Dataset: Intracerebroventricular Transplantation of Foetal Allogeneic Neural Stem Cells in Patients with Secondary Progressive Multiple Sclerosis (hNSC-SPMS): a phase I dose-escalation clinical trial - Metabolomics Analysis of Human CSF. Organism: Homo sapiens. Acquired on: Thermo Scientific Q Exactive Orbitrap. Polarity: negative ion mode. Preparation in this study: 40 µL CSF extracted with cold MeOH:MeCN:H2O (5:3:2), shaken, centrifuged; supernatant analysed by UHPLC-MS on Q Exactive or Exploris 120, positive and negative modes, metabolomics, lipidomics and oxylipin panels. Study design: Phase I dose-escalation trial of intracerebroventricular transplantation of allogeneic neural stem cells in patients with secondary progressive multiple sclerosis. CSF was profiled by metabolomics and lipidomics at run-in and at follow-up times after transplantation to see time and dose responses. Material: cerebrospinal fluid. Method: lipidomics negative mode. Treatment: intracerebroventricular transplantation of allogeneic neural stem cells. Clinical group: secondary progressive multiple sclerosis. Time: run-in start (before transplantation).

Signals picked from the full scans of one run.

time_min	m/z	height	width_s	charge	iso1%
2.76	803.1073	7.6e4	9	-	-
2.76	317.0549	7.1e4	12	-	-
2.76	165.0657	4.1e4	5	-	-
2.77	999.2581	1.0e5	7	-	-
2.78	316.0577	8.1e4	16	-	-
2.78	236.9918	6.9e4	7	-	-
2.78	182.0815	4.6e4	13	-	-
2.79	759.0430	1.0e5	5	-	-
2.79	755.1318	8.3e4	8	-	-
2.79	319.0337	6.3e4	5	-	-
2.79	181.0973	4.3e4	4	-	-
2.81	670.1211	9.1e4	4	-	-
2.81	390.3129	8.5e4	15	-	-
2.81	202.9866	3.9e4	3	-	-
2.82	164.0819	3.7e4	3	-	-
2.83	137.0708	8.1e4	3	-	-
2.83	1078.2531	7.5e4	4	-	-
2.85	179.0555	1.0e5	3	-	-
2.86	264.9834	7.8e4	5	-	-
2.86	226.9866	6.9e4	11	-	-
2.86	207.1133	5.6e4	24	-	-
2.87	338.9905	9.1e4	7	-	-
2.87	449.0799	8.8e4	17	-	-
2.88	208.9756	6.6e4	6	-	-
2.91	146.9648	1.0e5	11	-	-
2.91	148.0758	5.9e4	51	-	-
2.92	164.8181	6.6e4	4	-	-
2.94	178.0977	5.6e4	7	-	-
2.95	997.2586	9.4e4	5	-	-
2.95	822.1660	8.6e4	3	-	-
2.95	735.0641	5.3e4	2	-	-
2.95	243.0533	4.4e4	3	-	-
2.95	660.0268	3.7e4	3	-	-
2.95	155.0815	2.9e4	5	-	-
2.95	299.0809	6.5e4	18	-	-
2.95	181.0976	6.1e4	43	-	-
2.95	164.0821	4.5e4	39	-	-
2.96	822.1175	9.9e4	10	-	-
2.96	269.1510	6.3e4	42	-	-
2.96	687.1144	5.7e4	13	-	-
2.96	433.0280	4.9e4	3	-	-
2.96	351.2516	4.9e4	3	-	-
2.96	211.1084	4.0e4	38	-	-
2.96	197.1290	3.3e4	48	-	-
2.96	152.0707	3.1e4	40	-	-
2.97	403.0923	8.5e4	10	1	38
2.97	228.1602	5.8e4	83	-	-
2.97	613.0759	5.6e4	3	-	-
2.97	339.3267	5.2e4	4	-	-
2.97	533.1551	3.9e4	3	-	-
2.97	201.9363	3.6e4	4	-	-
2.97	138.0548	2.6e4	3	-	-
2.98	686.1162	6.5e4	13	-	-
2.98	895.4041	4.3e4	4	-	-
2.98	286.1664	4.2e4	34	-	-
2.98	168.1021	3.4e4	46	-	-
2.98	441.2531	2.6e4	4	-	-
2.99	641.1071	8.2e4	7	-	-
2.99	642.1074	6.3e4	7	1	63
2.99	147.0651	5.2e4	3	-	-
2.99	143.0452	5.1e4	47	-	-
2.99	376.0423	3.8e4	8	-	-
2.99	170.0813	3.6e4	12	-	-
2.99	631.0786	3.4e4	3	-	-
2.99	467.2863	3.1e4	5	-	-
2.99	222.0484	2.0e4	4	-	-
2.99	189.1124	7.0e4	4	-	-
2.99	573.1095	4.7e4	8	-	-
2.99	425.2766	4.6e4	5	-	-
2.99	226.1443	4.2e4	8	-	-
2.99	584.1355	2.4e4	4	-	-
2.99	245.1396	2.0e4	5	-	-
3.00	571.1118	8.3e4	9	-	-
3.00	572.1116	5.3e4	7	-	-
3.00	896.1540	4.2e4	7	-	-
3.00	171.1131	3.1e4	84	-	-
3.00	505.1063	2.8e4	5	-	-
3.01	585.0989	1.0e5	5	-	-
3.01	685.1155	1.0e5	14	-	-
3.01	389.0586	9.1e4	4	-	-
3.01	771.1152	8.7e4	9	1	75
3.01	415.0925	8.5e4	9	-	-
3.01	305.9638	8.4e4	5	-	-
3.01	479.0724	8.1e4	5	-	-
3.01	274.9719	7.3e4	8	-	-
3.01	1148.2769	6.2e4	4	1	110
3.01	453.0378	6.1e4	5	-	-
3.01	710.1650	5.6e4	7	-	-
3.01	414.9968	5.5e4	8	-	-
3.01	699.1496	4.8e4	8	-	-
3.01	711.1665	4.4e4	4	-	-
3.01	694.1252	3.6e4	5	-	-
3.01	411.3484	3.5e4	11	-	-
3.01	306.9611	3.5e4	6	-	-
3.01	450.0776	3.2e4	4	-	-
3.01	726.1261	3.1e4	8	-	-
3.01	563.1305	2.9e4	6	-	-
3.01	687.1484	2.7e4	5	-	-
3.03	165.2613	7.4e4	2	-	-
3.03	539.0931	7.1e4	6	1	46
3.03	232.9243	6.8e4	6	-	-
3.03	137.0709	6.0e4	68	-	-
3.03	397.3323	5.7e4	6	-	-
3.03	703.1439	4.8e4	6	-	-
3.03	1147.2764	4.4e4	3	-	-
3.03	1207.2540	3.7e4	3	-	-
3.03	248.1406	3.1e4	30	-	-
3.03	255.1351	3.0e4	36	-	-
3.03	693.1234	2.8e4	5	-	-
3.03	508.0493	2.5e4	9	-	-
3.03	281.1068	2.3e4	4	-	-
3.04	583.0487	9.9e4	7	1	53
3.04	744.1912	9.2e4	6	1	67
3.04	390.3129	8.5e4	18	-	-
3.04	734.0649	7.3e4	9	-	-
3.04	681.1501	5.2e4	5	-	-
3.04	389.0952	5.2e4	4	-	-
3.04	591.0683	3.8e4	4	-	-
3.04	1209.2423	3.7e4	5	-	-
3.04	774.1153	3.4e4	6	-	-
3.04	193.0351	2.5e4	3	-	-
3.04	241.1558	1.9e4	5	-	-
3.05	163.0868	4.5e4	43	-	-
3.05	297.2799	3.9e4	8	-	-
3.05	755.1328	7.4e4	4	1	58
3.05	737.0941	7.0e4	6	1	48
3.05	823.1165	6.9e4	6	-	-
3.05	831.0833	6.6e4	4	-	-
3.05	832.0843	5.7e4	3	-	-
3.05	833.0819	4.9e4	6	-	-
3.05	717.1054	4.6e4	5	-	-
3.05	224.1287	2.5e4	37	-	-
3.06	679.1265	2.4e4	6	-	-
3.06	543.1202	1.6e4	7	-	-
3.07	683.1732	8.9e4	5	1	64
3.08	757.1320	2.9e4	3	-	-
3.08	180.1023	2.8e4	54	-	-
3.08	732.1182	1.8e4	3	-	-
3.08	166.0977	1.6e4	34	-	-
3.09	151.0867	3.4e4	50	-	-
3.09	157.0609	3.1e4	82	-	-
3.09	284.1700	2.1e4	4	-	-
3.09	191.0820	1.7e4	27	-	-
3.09	237.1242	1.7e4	23	-	-
3.09	219.1135	1.6e4	35	-	-
3.10	190.0979	2.7e4	39	-	-
3.10	449.0984	2.3e4	12	-	-
3.10	204.1139	1.9e4	28	-	-
3.10	154.0499	1.6e4	5	-	-
3.11	715.1260	3.9e4	4	1	59
3.11	150.0550	1.7e4	39	-	-
3.12	220.1090	1.3e4	3	-	-
3.12	748.1401	8.6e4	10	1	53
3.12	721.1272	8.2e4	3	1	53
3.12	667.1419	7.4e4	6	-	-
3.12	668.1424	5.9e4	7	-	-
3.12	189.1125	2.8e4	3	-	-
3.12	685.1498	2.5e4	3	-	-
3.12	387.0613	2.0e4	8	-	-
3.12	194.0929	1.5e4	42	-	-
3.12	272.1507	1.4e4	48	-	-
3.13	161.0711	1.5e4	22	-	-
3.13	459.3276	1.2e4	4	-	-
3.14	625.1491	5.2e4	4	1	55
3.14	661.1261	2.8e4	3	-	-
3.14	688.1460	2.7e4	4	-	-
3.14	953.1230	2.0e4	8	-	-
3.14	327.0943	1.7e4	4	-	-
3.14	670.1756	1.7e4	3	-	-
3.14	955.1223	1.3e4	6	-	-
3.15	501.0879	1.6e4	26	-	-
3.15	565.0169	1.5e4	4	-	-
3.16	337.3116	6.2e4	4	1	25
3.16	669.1750	2.2e4	8	-	-
3.16	202.0981	1.3e4	26	-	-
3.16	657.1582	1.1e4	4	-	-
3.16	281.1510	1.1e4	4	-	-
3.16	824.1466	7.7e4	6	1	69
3.16	761.1500	2.5e4	6	1	77
3.16	954.1239	1.3e4	5	-	-
3.17	797.1273	1.0e5	6	1	65
3.17	921.1332	2.4e4	5	1	62
3.17	223.1200	1.5e4	9	-	-
3.17	647.1304	1.1e4	3	-	-
3.18	425.3638	5.0e4	8	1	25
3.18	169.0862	9.3e3	4	-	-
3.18	231.0903	1.0e4	4	-	-
3.19	125.0708	1.3e4	35	-	-
3.20	803.1610	9.6e4	4	1	72
3.20	789.1457	5.3e4	4	-	-
3.20	790.1455	4.4e4	4	-	-
3.20	791.1436	4.3e4	4	1	41
3.20	521.1011	3.5e4	4	-	-
3.20	208.1086	1.7e4	44	-	-
3.20	727.1093	1.3e4	9	-	-
3.21	713.0543	1.6e4	9	-	-
3.21	226.1081	1.3e4	11	-	-
3.21	669.1424	1.3e4	2	-	-
3.21	135.0552	1.1e4	12	-	-
3.21	510.1190	1.1e4	12	-	-
